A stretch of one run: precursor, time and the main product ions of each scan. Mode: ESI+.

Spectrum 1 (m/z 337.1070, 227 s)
M/Z|Relative intensity (%)
151.0979|24
200.9758|19
212.2054|10
217.9611|7
219.0367|23
233.9445|22
248.9257|25
249.0543|30
257.9619|19
267.0780|28
270.2946|3
277.0634|25
277.1925|65
283.0924|25
287.0737|27
293.0978|3
311.9244|14
317.8763|21
319.2851|27
333.1453|13
337.1083|100

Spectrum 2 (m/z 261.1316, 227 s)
M/Z|Relative intensity (%)
81.8978|2
102.0644|19
113.8622|2
119.0455|15
144.9972|10
160.9939|16
162.0058|34
163.0057|13
174.9939|20
178.0847|15
183.1291|18
184.0100|12
185.1255|26
190.1282|21
216.1363|24
219.8879|2
221.0185|21
221.0422|11
225.1372|21
237.9237|11
237.9513|13
238.0311|11
240.1553|27
251.0759|14
259.1224|4
261.1328|100

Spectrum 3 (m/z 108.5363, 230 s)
M/Z|Relative intensity (%)
88.0230|76
96.0103|84
97.0299|76
98.0156|52
98.8875|19
98.9725|36
99.0101|100
99.0240|16

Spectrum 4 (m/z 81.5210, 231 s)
M/Z|Relative intensity (%)
77.5435|4
79.0188|100
79.5256|28

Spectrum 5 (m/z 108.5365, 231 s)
M/Z|Relative intensity (%)
96.0046|27
96.5157|27
97.5196|53
97.6362|15
98.5108|100
106.5331|27

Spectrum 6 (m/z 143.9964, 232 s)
M/Z|Relative intensity (%)
84.9586|100
96.0085|49
98.9885|38
99.0419|21
120.0256|33
121.9676|50
122.0235|74
125.9832|55
126.9827|35

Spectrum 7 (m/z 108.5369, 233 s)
M/Z|Relative intensity (%)
87.0114|98
88.0213|33
97.0223|100
97.9863|72
98.0178|81
99.9503|52
102.9682|76
105.0282|82
106.0293|33

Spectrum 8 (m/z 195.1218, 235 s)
M/Z|Relative intensity (%)
97.0987|48
107.0694|48
133.0811|53
136.0752|75
137.0786|36
139.0714|92
142.9717|46
143.9933|13
151.9838|57
170.9721|37
172.0918|100
172.9823|51
175.9656|20
177.9757|42
182.1402|24
186.9830|46
195.1218|15

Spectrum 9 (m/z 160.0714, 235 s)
M/Z|Relative intensity (%)
97.9705|62
101.0025|100
115.9999|69
116.9827|68
118.0388|63
133.0665|46
137.9856|77
139.0526|22
156.0103|57

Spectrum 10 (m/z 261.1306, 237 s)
M/Z|Relative intensity (%)
82.9736|1
98.9766|10
101.0584|14
142.8978|6
159.8277|1
162.0093|11
178.9929|7
179.9971|24
188.9809|8
193.0090|12
194.9667|13
195.0500|15
200.8852|17
203.0241|13
220.1264|9
221.0388|10
239.0378|17
243.0753|8
244.0558|8
249.8232|13
251.1164|7
259.1571|10
261.1316|100

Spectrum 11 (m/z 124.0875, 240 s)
M/Z|Relative intensity (%)
97.1067|39
100.0360|40
106.9771|42
107.0573|17
124.0888|100

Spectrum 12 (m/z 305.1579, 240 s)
M/Z|Relative intensity (%)
169.0231|98
169.0464|60
173.9044|70
178.9402|59
180.0163|56
188.9374|79
189.0417|54
194.9368|46
199.9964|76
200.0639|62
221.0868|54
222.0338|73
222.8968|51
229.1076|86
235.0134|76
247.1413|81
259.0011|100
260.8635|62
260.9759|83
261.1783|63
262.0787|54
265.0725|60
267.9270|56
268.8521|92
271.0014|95
289.1698|57
291.7654|68
303.1873|76

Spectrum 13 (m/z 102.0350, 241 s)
M/Z|Relative intensity (%)
79.0185|82
81.9609|10
84.9615|100
88.0214|36
88.9585|16
97.0282|70

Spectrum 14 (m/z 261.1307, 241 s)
M/Z|Relative intensity (%)
90.0531|24
90.9629|3
102.0623|33
132.9710|26
157.0326|36
160.9938|18
169.0538|31
176.9137|23
178.9452|20
182.0034|24
197.0016|21
200.0804|23
200.1057|44
200.9165|9
204.0029|11
221.0509|29
221.0716|14
221.9978|28
245.1258|18
261.1317|100

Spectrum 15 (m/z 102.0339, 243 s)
M/Z|Relative intensity (%)
79.0176|100
88.0234|91
88.0605|6
90.0813|6
91.0254|22
97.0285|63
97.0438|8
100.0338|20

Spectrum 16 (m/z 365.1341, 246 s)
M/Z|Relative intensity (%)
89.0560|29
148.0416|49
167.0437|42
172.0894|25
220.9625|44
231.9026|51
251.0414|45
251.0887|25
251.1328|34
253.1881|24
254.9310|35
263.0482|33
280.8724|45
292.3598|24
295.0482|31
299.1433|60
306.1403|35
306.9095|35
308.0775|40
310.1853|37
323.1371|41
342.0441|45
345.0438|31
350.9669|52
359.2505|42
363.0704|40
363.2219|45
365.1346|100

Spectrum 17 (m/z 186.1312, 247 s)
M/Z|Relative intensity (%)
84.9613|7
95.0215|7
97.9882|6
99.0638|7
101.0425|7
117.9740|7
123.8789|8
125.9843|6
127.0936|21
128.0898|10
128.9666|9
135.9473|7
141.0549|8
144.0029|8
145.1042|33
146.1117|7
159.0071|7
159.9486|7
162.0095|9
163.1143|100
163.1503|10
164.0225|7
164.1189|10
165.0426|8
167.1463|6
172.1414|6
181.1235|16
186.1303|61

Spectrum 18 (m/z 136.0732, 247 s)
M/Z|Relative intensity (%)
94.0665|16
94.8936|14
103.9916|18
113.0362|17
136.0739|100

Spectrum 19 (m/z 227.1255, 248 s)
M/Z|Relative intensity (%)
114.0879|24
131.9985|9
133.0949|8
142.9979|11
143.9958|11
149.9807|9
185.0309|10
186.9614|11
188.0259|8
196.0624|10
203.1095|8
206.9784|6
207.0557|10
209.1551|8
211.1727|8
219.0779|7
225.1402|9
227.1244|100

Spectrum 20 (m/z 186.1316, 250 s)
M/Z|Relative intensity (%)
125.0347|35
125.0747|38
127.1017|57
128.9871|53
143.9626|45
144.0008|77
144.9878|55
145.1079|100
158.9872|35
161.9769|34
162.8003|33
162.9677|39
163.0038|48
163.1159|46
163.9668|47
166.9898|36
167.9443|40
175.1151|53
176.0187|50
180.0092|56
181.1277|54

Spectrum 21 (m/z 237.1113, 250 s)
M/Z|Relative intensity (%)
89.0710|55
105.0324|46
120.9928|51
121.0781|31
123.1190|54
124.0850|61
125.0312|51
133.0652|49
133.0836|52
136.0718|55
152.9661|67
153.9340|47
163.0759|54
195.1172|41
195.9763|45
196.1573|38
198.0470|48
203.1380|13
205.9758|45
212.9912|39
214.9543|27
219.0134|67
219.1845|47
237.1103|100

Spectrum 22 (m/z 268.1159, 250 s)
M/Z|Relative intensity (%)
100.0737|53
101.0607|82
127.0884|66
131.9941|57
143.0005|76
156.9532|81
162.0832|7
172.0999|68
173.1030|65
183.1078|100
185.1095|29
186.1117|62
189.0443|54
198.0694|97
199.0499|85
225.9765|63
227.0807|94
233.0470|41
235.0133|66
236.0080|65
237.9362|21
238.7527|41
247.0099|57
247.1662|76
268.1149|66

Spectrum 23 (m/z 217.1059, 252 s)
M/Z|Relative intensity (%)
89.0334|3
97.9922|33
105.0323|26
133.9335|21
134.0094|29
138.0651|27
150.0099|27
152.9414|13
155.0806|36
158.0884|18
158.9219|24
183.0054|7
189.1262|28
193.0011|29
194.9977|26
198.9235|26
199.1367|26
200.2211|6
212.9446|32
217.1044|100

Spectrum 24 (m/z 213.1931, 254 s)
M/Z|Relative intensity (%)
89.0578|100
111.0434|55
125.9835|55
130.0822|51
135.9660|65
136.0750|100
140.0462|35
143.9148|7
143.9940|85
155.0831|55
157.0253|84
172.1155|7
191.0011|74
191.0230|77
193.9331|70
194.9477|72
195.1254|83
198.1112|49
198.1308|26
210.0100|84

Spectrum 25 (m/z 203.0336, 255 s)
M/Z|Relative intensity (%)
84.9577|32
98.9827|35
101.0596|54
101.9459|56
102.9723|37
105.0690|49
116.0021|51
117.9741|19
130.0119|31
130.0890|59
142.9789|51
144.9924|65
149.0059|53
161.9716|43
163.0107|16
175.1281|53
178.1191|65
180.0134|22
181.0071|54
183.9587|53
184.9821|56
197.0101|100
199.9680|42

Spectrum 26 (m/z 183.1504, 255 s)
M/Z|Relative intensity (%)
84.9595|62
97.9677|54
101.9499|45
114.9701|58
124.0373|56
125.0345|41
125.0723|45
125.9834|53
131.9734|44
137.0926|35
141.9577|57
142.9599|43
142.9765|38
149.0399|38
149.9831|37
151.0637|57
155.9930|11
156.1420|58
158.8768|5
159.9728|100
160.9875|58
161.9741|38
162.0855|6
163.0005|49
165.0708|64
177.9785|29
178.9985|11

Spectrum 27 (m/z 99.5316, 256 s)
M/Z|Relative intensity (%)
77.9996|15
79.0143|10
87.0189|25
88.0250|100
96.0009|8
96.0165|24
97.0107|18
97.0299|26

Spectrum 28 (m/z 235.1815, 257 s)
M/Z|Relative intensity (%)
95.0875|43
101.0966|4
122.0733|15
128.9826|46
131.0250|20
133.9727|10
153.9784|46
161.0596|37
169.9859|27
175.9105|38
176.9722|40
194.0079|40
217.0552|23
218.1374|48
219.1709|47
230.9498|38
235.1798|100

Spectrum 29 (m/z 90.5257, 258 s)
M/Z|Relative intensity (%)
79.0196|31
80.0177|28
80.9309|14
86.0165|7
88.0237|100

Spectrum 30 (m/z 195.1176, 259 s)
M/Z|Relative intensity (%)
101.9460|26
136.0747|100
136.9251|19
137.0159|9
137.0764|21
147.0032|8
151.0906|6
154.0794|17
168.1117|28
172.9657|26
176.9456|13
177.1149|20
178.0422|15
192.0080|5
195.1215|34

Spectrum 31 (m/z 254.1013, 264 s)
M/Z|Relative intensity (%)
89.0692|21
109.8567|17
115.0748|21
136.1169|24
143.9937|28
152.9686|29
153.1285|41
166.9770|22
172.1014|95
173.1046|30
175.1099|22
176.0346|21
186.1226|16
187.0759|16
193.0372|15
193.1035|22
195.9987|29
197.0104|23
210.0218|21
213.9615|18
214.1213|97
215.1235|37
225.0778|27
232.1147|16
237.2192|23
238.1326|22
239.1506|58
254.1029|100

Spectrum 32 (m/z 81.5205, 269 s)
M/Z|Relative intensity (%)
79.0197|93
79.0709|28
79.5206|100

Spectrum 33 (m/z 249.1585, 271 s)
M/Z|Relative intensity (%)
80.9667|10
126.9584|21
132.8841|13
136.0744|100
156.1471|27
188.0124|22
188.9596|38
203.0699|13
205.1178|18
205.1634|23
205.9416|29
207.0244|23
211.0227|23
213.0202|27
219.0251|13
219.0868|14
219.1369|6
225.0211|12
230.0835|18
231.1161|11
232.0853|33
239.2413|21

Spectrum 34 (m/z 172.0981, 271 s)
M/Z|Relative intensity (%)
84.0512|62
87.0482|68
97.0988|55
114.0918|93
115.9979|68
118.9219|51
119.0065|46
128.0697|84
132.0030|74
139.0388|41
140.0487|63
143.9960|56
149.1153|10
150.0160|100
154.0524|55
155.9758|48
160.1702|6

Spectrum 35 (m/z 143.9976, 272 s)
M/Z|Relative intensity (%)
84.9595|100
101.9460|53
102.0644|41
104.0086|58
116.0193|58
121.9679|51
122.0199|77
125.9634|65
125.9868|62
133.0766|53

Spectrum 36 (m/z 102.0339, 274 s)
M/Z|Relative intensity (%)
79.0172|45
84.9577|13
88.0223|100
90.0192|19
91.0248|23
97.0295|93
99.0204|11
100.0359|6

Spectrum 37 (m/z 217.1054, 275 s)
M/Z|Relative intensity (%)
80.9488|16
97.9961|15
105.0309|15
128.0448|17
140.1709|2
141.0007|21
158.0858|17
169.9884|9
174.9360|17
176.9694|11
195.9705|20
196.0958|12
217.1067|100

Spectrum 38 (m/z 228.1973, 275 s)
M/Z|Relative intensity (%)
90.9781|45
95.0847|71
97.1000|100
100.1154|56
105.0731|37
112.1207|39
114.0911|48
115.0917|42
121.0977|55
123.1167|60
129.0909|34
135.1095|6
142.9527|33
146.9670|61
151.1517|48
152.1531|43
155.0979|40
165.1065|5
165.1653|63
167.1438|39
175.1456|73
176.1530|33
180.0134|46
183.0188|37
193.1657|98
200.0073|27
201.1421|78
216.0632|36

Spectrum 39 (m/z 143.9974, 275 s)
M/Z|Relative intensity (%)
84.9583|100
85.9649|17
103.9551|14
104.0119|14
108.0510|40
121.9678|51
122.0225|41
122.0491|68
124.9879|13
125.0701|29
125.9589|52
126.0883|52
143.9964|29

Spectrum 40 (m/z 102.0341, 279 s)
M/Z|Relative intensity (%)
79.0181|43
84.9606|22
88.0230|100
91.0009|12
91.0266|16
97.0288|18
97.0459|12
97.0851|9
98.0277|12
100.0295|12
100.1274|5

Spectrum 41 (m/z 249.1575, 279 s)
M/Z|Relative intensity (%)
117.0883|34
136.0736|100
136.1168|9
159.9488|47
159.9790|54
165.8330|83
167.9340|48
172.0947|44
179.0199|21
180.0189|32
182.1136|46
203.0699|39
203.9975|63
204.0741|31
232.0752|31
234.1089|21
235.9560|50
238.9277|56

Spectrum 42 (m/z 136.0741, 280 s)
M/Z|Relative intensity (%)
93.0206|13
97.0284|13
107.0862|17
124.0541|12
136.0743|100

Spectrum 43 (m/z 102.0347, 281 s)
M/Z|Relative intensity (%)
79.0177|53
84.9615|14
87.9898|17
88.0236|100
92.8826|6
97.0291|49
100.0301|13
100.0479|13

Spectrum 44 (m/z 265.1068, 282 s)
M/Z|Relative intensity (%)
125.1214|3
133.0630|17
136.0759|33
154.1043|17
190.0352|32
191.1194|35
203.0388|19
205.0951|17
207.0616|16
242.0171|33
243.0947|29
250.9408|32
265.1034|100

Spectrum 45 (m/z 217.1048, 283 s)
M/Z|Relative intensity (%)
110.1026|18
116.0579|21
135.9660|21
136.9624|17
150.9123|2
179.9682|14
184.0424|23
195.0533|16
211.1381|22
217.1061|100

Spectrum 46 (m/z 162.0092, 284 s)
M/Z|Relative intensity (%)
97.1008|50
105.0324|54
118.0411|43
118.9674|44
119.9758|68
121.9745|39
129.0255|55
134.0141|30
135.0518|74
137.9857|41
138.0582|54
138.9856|32
139.9817|100
141.0527|67
143.9955|99
150.8904|30
151.0736|71

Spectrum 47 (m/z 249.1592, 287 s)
M/Z|Relative intensity (%)
93.9740|40
136.0740|100
137.0764|57
138.0838|69
145.0212|54
157.1324|28
161.0368|43
162.1134|53
165.1168|38
166.9819|39
171.0815|50
177.0699|42
184.9524|38
185.0119|59
190.1090|34
209.1609|56
210.9272|39
225.0746|56
233.2122|55
234.8821|9
239.0290|39

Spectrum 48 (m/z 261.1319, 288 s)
M/Z|Relative intensity (%)
92.9111|1
113.0573|3
126.0816|1
156.9828|9
185.0821|8
186.1168|10
188.1212|8
193.0562|6
201.9916|9
202.9478|11
203.0350|16
215.0851|5
220.0293|7
220.9948|14
234.1543|9
237.9511|12
238.0432|10
239.0381|10
244.8613|4
261.1304|100

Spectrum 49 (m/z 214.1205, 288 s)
M/Z|Relative intensity (%)
92.9686|52
105.0526|39
109.0972|47
125.9834|36
127.0344|41
137.0320|5
141.9821|58
143.9985|100
154.9369|39
161.8931|43
162.0019|52
167.0152|44
169.0667|78
170.1101|58
181.0525|61
182.1027|63
187.0102|44
190.0404|39
195.1378|50
196.1347|51
198.0439|17
198.0942|44

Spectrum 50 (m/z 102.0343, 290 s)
M/Z|Relative intensity (%)
79.0177|71
84.9100|13
84.9576|12
88.0234|100
88.0400|17
88.1016|7
90.8719|10
91.0282|42
91.9897|14
97.0281|32
100.0318|16
102.0322|17

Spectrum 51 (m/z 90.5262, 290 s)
M/Z|Relative intensity (%)
79.0184|51
79.1593|10
79.4833|9
87.5092|19
88.0252|100
88.5220|22
90.5292|25

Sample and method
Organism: Pan troglodytes
MS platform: maXis
Preparation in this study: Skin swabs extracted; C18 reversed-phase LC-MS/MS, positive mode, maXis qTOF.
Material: skin swab
Method: C18 reversed-phase, positive mode, maXis
Project: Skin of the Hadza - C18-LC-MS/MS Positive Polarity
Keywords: food, honey, plants, environment
